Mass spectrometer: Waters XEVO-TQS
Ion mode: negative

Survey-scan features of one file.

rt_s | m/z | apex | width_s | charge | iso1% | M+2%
79 | 267.794 | 3.5e6 | 13 | - | - | -
79 | 231.495 | 3.4e6 | 26 | - | - | -
79 | 274.964 | 3.1e6 | 34 | - | - | -
79 | 338.981 | 3.1e6 | 32 | - | - | -
79 | 268.754 | 3.0e6 | 18 | - | - | -
79 | 339.301 | 3.0e6 | 16 | - | - | -
79 | 269.138 | 2.7e6 | 24 | - | - | -
79 | 159.280 | 2.7e6 | 24 | - | - | -
79 | 267.666 | 2.7e6 | 37 | - | - | -
79 | 222.852 | 2.7e6 | 24 | - | - | -
79 | 255.566 | 2.4e6 | 32 | - | - | -
82 | 219.523 | 4.4e6 | 50 | - | - | -
82 | 282.710 | 4.3e6 | 53 | - | - | -
82 | 217.923 | 4.3e6 | 50 | - | - | -
82 | 339.237 | 3.9e6 | 29 | - | - | -
82 | 237.705 | 3.9e6 | 42 | - | - | -
82 | 220.292 | 3.7e6 | 40 | - | - | -
82 | 232.263 | 3.4e6 | 24 | - | - | -
82 | 268.882 | 3.3e6 | 26 | - | - | -
82 | 118.817 | 3.3e6 | 53 | - | - | -
82 | 237.961 | 3.1e6 | 45 | - | - | -
82 | 218.691 | 2.8e6 | 13 | - | - | -
82 | 118.689 | 2.7e6 | 21 | - | - | -
82 | 285.591 | 2.7e6 | 24 | - | - | -
82 | 158.383 | 2.1e6 | 18 | - | - | -
82 | 217.603 | 2.0e6 | 21 | - | - | -
84 | 238.089 | 3.9e6 | 50 | - | - | -
84 | 236.104 | 3.8e6 | 24 | - | - | -
84 | 311.262 | 3.7e6 | 40 | - | - | -
84 | 299.098 | 3.5e6 | 29 | - | - | -
84 | 236.168 | 3.0e6 | 32 | - | - | -
84 | 264.849 | 3.0e6 | 34 | - | - | -
84 | 232.327 | 2.9e6 | 40 | - | - | -
84 | 267.730 | 2.9e6 | 29 | - | - | -
84 | 156.783 | 2.6e6 | 37 | - | - | -
84 | 289.880 | 2.5e6 | 29 | - | - | -
84 | 268.498 | 2.3e6 | 21 | - | - | -
87 | 192.955 | 3.6e6 | 53 | - | - | -
87 | 310.877 | 3.5e6 | 42 | - | - | -
87 | 374.509 | 3.4e6 | 29 | - | - | -
